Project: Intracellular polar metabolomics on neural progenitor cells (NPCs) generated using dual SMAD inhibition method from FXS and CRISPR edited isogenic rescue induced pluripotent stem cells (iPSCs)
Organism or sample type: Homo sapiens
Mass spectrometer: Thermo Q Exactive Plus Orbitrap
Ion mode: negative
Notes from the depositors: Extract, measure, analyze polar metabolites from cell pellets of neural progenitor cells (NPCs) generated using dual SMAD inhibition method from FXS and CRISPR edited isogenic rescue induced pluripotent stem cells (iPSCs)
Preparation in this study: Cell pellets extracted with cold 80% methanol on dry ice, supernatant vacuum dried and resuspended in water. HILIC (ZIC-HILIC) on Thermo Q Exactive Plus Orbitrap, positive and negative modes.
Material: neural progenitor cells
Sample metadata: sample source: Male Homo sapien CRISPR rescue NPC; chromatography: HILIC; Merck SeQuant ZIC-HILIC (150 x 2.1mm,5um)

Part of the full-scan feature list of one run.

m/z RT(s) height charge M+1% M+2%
118.050 471 3.5e6 1 6 -
128.932 471 1.2e6 - - -
125.023 473 2.5e6 - - -
83.024 473 1.6e6 - - -
134.035 473 8.2e5 - - -
91.029 474 9.9e5 - - -
92.024 474 7.8e5 - - -
136.050 474 7.7e5 - - -
195.050 475 3.3e6 1 6 -
132.056 475 2.0e6 - - -
148.051 475 8.5e5 - - -
133.051 475 6.8e5 1 14 -
121.040 475 6.6e5 - - -
154.061 477 1.9e6 1 8 -
145.051 477 1.6e6 - - -
139.983 477 9.7e5 - - -
87.007 478 8.8e5 - - -
71.012 480 9.4e5 - - -
121.028 480 7.0e5 - - -
88.039 481 4.0e6 1 3 -
85.028 481 1.1e6 - - -
94.979 483 1.6e7 - - -
172.957 483 3.9e6 - - -
113.023 483 2.3e6 1 6 -
154.946 483 1.6e6 - - -
179.055 483 1.0e6 1 8 -
101.023 484 1.8e6 1 5 -
115.002 484 8.4e5 - - -
94.979 485 2.3e7 - - -
87.007 485 1.1e6 - - -
192.087 485 8.8e5 1 9 -
325.125 488 1.2e6 1 12 1
107.035 488 1.0e6 - - -
96.976 488 7.8e5 - - -
313.113 490 1.6e6 1 11 -
319.027 490 1.5e6 - - -
93.033 490 6.4e5 - - -
165.018 491 5.5e7 1 9 1
121.028 491 2.7e7 1 8 -
107.035 493 5.1e6 - - -
118.040 493 1.1e6 - - -
157.051 493 1.1e6 - - -
171.067 493 9.2e5 - - -
91.029 493 8.9e5 - - -
130.040 493 8.9e5 - - -
122.035 493 8.3e5 - - -
120.056 493 8.0e5 - - -
82.028 493 7.8e5 - - -
90.008 493 6.7e5 - - -
145.061 494 6.8e7 1 6 -
106.040 494 6.9e6 1 5 -
109.039 494 1.9e6 - - -
94.979 495 2.5e7 - - -
127.050 495 6.8e6 1 5 -
76.969 495 6.5e6 - - -
124.006 495 3.2e6 - - -
89.023 495 2.6e6 - - -
540.054 495 2.1e6 1 18 4
662.103 495 1.7e6 1 25 6
173.008 495 1.4e6 1 8 27
96.976 495 9.5e5 - - -
73.028 495 7.5e5 - - -
175.024 497 6.3e7 1 7 1
115.002 497 3.8e6 1 6 -
87.007 497 2.4e6 - - -
142.998 497 2.1e6 1 7 -
129.037 497 8.9e5 - - -
174.016 498 1.1e6 - - -
466.124 500 1.0e6 1 16 3
134.046 501 1.6e7 - - -
487.178 501 4.4e6 1 19 4
85.028 501 8.2e5 - - -
131.045 502 3.2e6 1 5 -
161.045 504 1.3e7 - - -
341.109 504 4.3e6 1 14 3
473.163 504 9.5e5 1 18 4
377.086 504 1.9e6 1 14 32
188.056 505 7.4e6 1 8 -
106.040 505 5.1e6 1 5 -
107.035 505 3.4e6 - - -
125.023 505 2.3e6 - - -
132.056 505 1.4e6 - - -
145.051 505 1.2e6 - - -
91.029 505 6.6e5 - - -
172.957 508 8.4e6 - - -
76.969 508 7.2e6 - - -
154.946 508 3.4e6 - - -
232.924 508 1.9e6 - - -
173.957 508 9.2e5 1 12 -
208.934 510 1.6e6 - - -
210.931 510 6.9e5 - - -
200.056 511 1.1e6 - - -
406.902 511 7.3e5 1 22 17
328.058 511 6.8e5 1 11 7
88.039 512 1.5e6 - - -
306.077 514 2.9e7 1 10 4
104.034 514 2.4e6 - - -
74.023 515 4.3e6 1 2 -
96.976 515 9.3e5 - - -
152.001 515 8.7e5 - - -
146.039 517 6.4e5 - - -
94.979 518 2.8e7 - - -
104.034 518 2.6e6 1 4 -
315.081 518 9.5e5 1 11 -
146.045 520 8.7e7 1 5 -
76.969 520 7.9e6 - - -
74.023 520 4.9e6 - - -
115.002 520 1.7e6 - - -
101.023 520 1.4e6 - - -
112.039 520 1.4e6 - - -
174.040 521 1.9e8 1 7 1
128.034 521 2.4e7 1 7 -
102.055 521 1.0e7 - - -
132.029 521 1.5e6 - - -
181.013 521 1.4e6 1 11 -
78.958 521 1.2e6 - - -
96.968 521 1.2e6 - - -
130.050 522 1.4e7 1 6 -
88.039 522 5.2e6 - - -
114.018 522 4.0e6 1 5 -
156.029 522 2.2e6 1 5 -
175.037 522 7.6e5 - - -
94.979 524 2.5e7 - - -
174.032 524 1.3e6 - - -
174.033 524 1.1e6 - - -
106.040 528 6.2e6 1 6 3
107.035 528 4.4e6 1 4 -
132.056 528 1.9e6 - - -
109.039 528 1.9e6 - - -
145.051 528 1.7e6 - - -
83.024 528 1.4e6 - - -
133.032 528 1.1e6 - - -
92.024 528 7.9e5 - - -
91.029 528 7.8e5 - - -
121.051 528 7.6e5 - - -
85.028 528 7.1e5 - - -
118.040 528 7.0e5 - - -
96.968 529 5.7e6 - - -
182.058 529 4.0e6 1 5 -
78.958 529 3.8e6 - - -
244.059 529 1.9e6 1 8 -
88.039 531 8.0e6 - - -
94.979 532 1.8e7 - - -
115.002 532 2.3e6 - - -
132.029 534 5.1e7 1 5 -
88.039 535 7.6e6 1 3 -
172.957 537 4.0e6 - - -
133.013 537 2.7e6 - - -
96.976 538 7.9e5 - - -
145.051 541 1.6e6 1 8 6
122.035 541 8.6e5 - - -
91.029 541 8.5e5 - - -
148.051 541 7.7e5 - - -
118.040 541 7.3e5 - - -
147.029 542 9.1e6 - - -
172.957 542 5.6e6 - - -
208.934 542 1.3e6 - - -
94.979 544 1.9e7 - - -
175.024 544 1.6e6 1 6 -
129.018 547 4.5e6 1 6 -
73.028 547 6.5e5 - - -
606.075 547 8.9e6 1 20 5
112.050 548 7.5e5 - - -
613.140 548 6.8e5 1 24 6
87.007 549 3.0e6 1 4 -
406.903 549 8.4e5 1 21 14
246.968 549 7.7e5 - - -
168.990 549 7.6e5 - - -
96.976 549 7.5e5 - - -
172.957 551 6.3e6 - - -
89.023 551 2.2e6 - - -
85.028 551 1.1e6 - - -
202.072 551 1.1e6 1 11 -
94.979 552 2.1e7 - - -
191.019 552 3.3e6 - - -
111.007 552 1.0e6 - - -
99.007 552 6.5e5 - - -
209.030 554 6.6e5 - - -
172.957 555 6.8e6 - - -
154.946 555 2.8e6 - - -
232.924 555 1.0e6 - - -
173.957 557 7.2e5 1 15 -
145.013 559 1.6e7 1 6 1
101.023 561 1.1e7 1 4 -
76.969 561 5.9e6 - - -
96.976 562 8.7e5 - - -
94.979 564 2.3e7 - - -
78.958 564 3.4e6 - - -
217.989 567 2.0e6 - - -
295.967 567 1.9e6 - - -
306.077 567 1.6e6 1 12 4
140.011 568 9.2e6 1 2 1
103.002 568 7.8e5 - - -
96.968 570 6.7e6 - - -
234.913 570 2.4e6 - - -
252.924 570 1.8e6 - - -
312.891 570 1.4e6 - - -
229.012 570 7.0e5 1 6 -
333.059 570 1.1e6 1 12 3
107.035 571 4.1e6 1 5 -
121.051 571 8.6e5 - - -
118.040 571 8.5e5 - - -
171.067 571 7.2e5 - - -
157.051 571 6.9e5 - - -
90.008 571 6.4e5 - - -
109.039 572 1.5e6 - - -
91.029 572 7.9e5 - - -
259.022 572 7.7e5 1 8 -
134.035 572 6.7e5 - - -
96.968 574 2.3e7 - - -
134.016 575 3.3e6 - - -
89.023 577 2.9e6 - - -
71.012 577 8.9e5 - - -
85.028 577 6.4e5 - - -
133.013 578 8.5e7 - - -
96.968 578 3.2e7 - - -
115.002 578 1.1e7 1 5 -
135.017 578 8.5e5 - - -
78.958 580 2.0e7 - - -
194.946 580 6.2e6 - - -
176.935 580 5.6e6 - - -
128.034 580 3.0e6 - - -
179.055 581 6.6e6 1 7 -
87.007 581 8.6e5 - - -
78.958 584 1.7e7 - - -
445.053 586 9.6e5 - - -
152.001 588 9.1e5 - - -
134.046 590 1.4e7 - - -
135.944 590 1.7e6 - - -
334.880 590 1.6e6 - - -
96.968 592 2.2e7 - - -
78.958 595 1.5e7 - - -
135.029 595 6.4e6 1 5 -
207.014 595 9.2e5 - - -
505.989 597 2.4e6 - - -
565.048 598 1.8e7 1 18 5
132.056 598 1.8e6 1 7 -
83.024 598 9.7e5 - - -
121.051 598 8.6e5 - - -
157.051 598 6.7e5 - - -
120.056 598 6.7e5 - - -
130.040 598 6.6e5 - - -
402.995 598 1.4e6 - - -
94.979 602 1.1e7 - - -
272.089 603 1.0e6 1 11 2
462.059 603 6.5e5 1 15 -
364.082 604 1.6e7 1 13 4
96.968 607 1.5e7 - - -
94.979 607 1.1e7 - - -
132.029 607 1.4e6 - - -
175.035 607 1.3e6 1 9 -
85.028 608 6.9e5 - - -
94.979 610 1.1e7 - - -
78.958 611 9.7e6 - - -
128.034 613 3.0e6 - - -
285.073 614 1.2e7 1 12 2
137.939 614 8.9e5 - - -
303.083 616 2.8e7 1 12 2
401.061 616 5.1e6 1 12 -
133.013 617 6.5e6 - - -
443.017 617 3.2e6 1 15 3
461.027 617 1.8e6 1 16 -
184.985 617 1.1e6 - - -
94.979 620 1.2e7 - - -
96.968 621 1.2e7 - - -
149.008 623 1.3e6 1 5 -
137.939 623 1.0e6 - - -
94.979 624 1.2e7 - - -
135.944 624 2.7e6 - - -
115.002 625 9.6e5 - - -
96.968 628 1.1e7 - - -
118.040 628 9.6e5 - - -
159.067 628 7.2e5 - - -
254.913 630 4.2e6 - - -
168.980 630 3.0e6 1 3 5
314.880 630 3.0e6 - - -
236.902 630 2.3e6 - - -
374.847 630 1.0e6 1 16 8
296.870 630 8.2e5 - - -
330.902 630 8.1e5 - - -
312.891 631 1.8e6 - - -
234.913 633 3.5e6 - - -
252.924 633 2.7e6 - - -
254.991 637 2.5e6 1 7 2
133.013 638 5.0e6 - - -
106.040 640 8.9e6 1 5 3
109.039 640 2.8e6 1 5 -
145.051 640 2.3e6 1 8 -
83.024 640 1.9e6 - - -
166.974 640 1.2e6 - - -
122.035 640 1.2e6 - - -
91.029 640 1.2e6 - - -
148.051 640 1.2e6 - - -
92.024 640 1.1e6 - - -
121.040 640 1.0e6 - - -
136.050 640 1.0e6 - - -
163.061 640 9.8e5 - - -
134.035 640 9.6e5 - - -
171.067 640 7.9e5 - - -
81.044 640 7.5e5 - - -
108.019 640 7.1e5 - - -
133.050 640 7.1e5 - - -
244.952 640 6.9e5 - - -
228.921 641 8.4e5 - - -
94.979 643 1.3e7 - - -
96.959 643 1.0e7 - - -
88.987 643 2.3e6 1 3 -
94.979 647 1.4e7 - - -
611.145 647 1.6e6 1 25 9
348.903 650 7.7e5 - - -
133.013 651 3.9e6 - - -
128.034 651 2.2e6 - - -
252.915 651 1.6e6 - - -
194.936 651 7.0e5 - - -
94.979 653 1.4e7 - - -
174.937 653 5.8e6 - - -
194.927 653 3.1e6 - - -
98.955 653 2.1e6 - - -
96.959 656 4.2e7 - - -
96.968 659 8.6e6 - - -
482.962 659 6.6e5 - - -
173.008 660 1.8e6 1 8 -
85.028 660 1.2e6 - - -
107.035 661 4.9e6 - - -
132.056 661 2.1e6 1 8 -
129.018 661 1.6e6 1 6 -
121.051 661 9.5e5 - - -
91.029 661 8.9e5 - - -
157.051 661 7.8e5 - - -
121.040 661 7.7e5 - - -
130.040 661 7.5e5 - - -
134.035 661 7.4e5 - - -
133.050 661 7.2e5 - - -
120.055 661 6.5e5 - - -
191.019 663 2.9e7 1 7 1
94.979 663 1.4e7 - - -
111.007 663 4.1e6 1 6 -
133.013 664 3.1e6 - - -
87.007 664 9.1e5 - - -
94.979 669 1.4e7 - - -
175.024 669 1.1e6 1 6 -
133.013 670 2.6e6 - - -
254.913 674 2.7e6 - - -
236.903 674 1.5e6 - - -
314.880 676 2.1e6 - - -
137.939 676 1.1e6 - - -
176.935 676 1.1e6 - - -
133.013 677 2.7e6 - - -
94.979 679 1.4e7 - - -
304.079 680 1.9e6 1 9 1
174.946 687 7.5e6 - - -
96.968 689 7.6e6 - - -
374.847 690 7.9e5 1 15 -
422.088 693 8.3e5 1 16 4
161.045 696 8.1e6 - - -
125.023 698 2.6e6 - - -
94.979 699 1.6e7 - - -
174.946 703 8.3e6 - - -
311.169 705 9.3e5 - - -
579.028 712 1.1e7 1 18 5
94.979 715 1.6e7 - - -
174.946 718 8.1e6 - - -
76.969 718 4.2e6 - - -
137.939 718 1.6e6 - - -
94.979 724 1.8e7 - - -
76.969 725 4.3e6 - - -
135.944 725 4.1e6 - - -
174.946 727 8.2e6 - - -
161.045 727 7.5e6 - - -
252.924 727 5.1e6 - - -
325.184 727 8.7e5 - - -
372.858 729 8.2e5 1 20 -
312.891 732 4.1e6 - - -
330.902 732 1.7e6 - - -
234.914 733 6.0e6 - - -
294.881 733 1.1e6 - - -
390.869 734 1.0e6 1 21 -
174.946 737 8.0e6 - - -
406.903 737 1.1e6 - - -
94.979 742 1.7e7 - - -
441.985 747 1.7e6 - - -
94.992 750 7.5e5 - - -
96.976 750 6.9e5 - - -
240.051 751 8.9e6 1 11 -
303.055 751 4.1e6 1 17 2
110.024 751 2.9e6 1 6 -
216.051 751 8.6e5 1 7 -
284.042 751 7.9e5 - - -
320.062 751 5.6e7 1 12 2
302.052 754 3.3e7 - - -
94.979 754 1.9e7 - - -
161.045 754 7.9e6 - - -
78.958 758 2.8e6 - - -
76.969 760 5.0e6 - - -
94.979 761 2.0e7 - - -
106.040 764 6.3e6 - - -
76.969 764 4.6e6 - - -
78.958 764 3.2e6 - - -
94.979 770 1.8e7 - - -
78.958 771 3.3e6 - - -
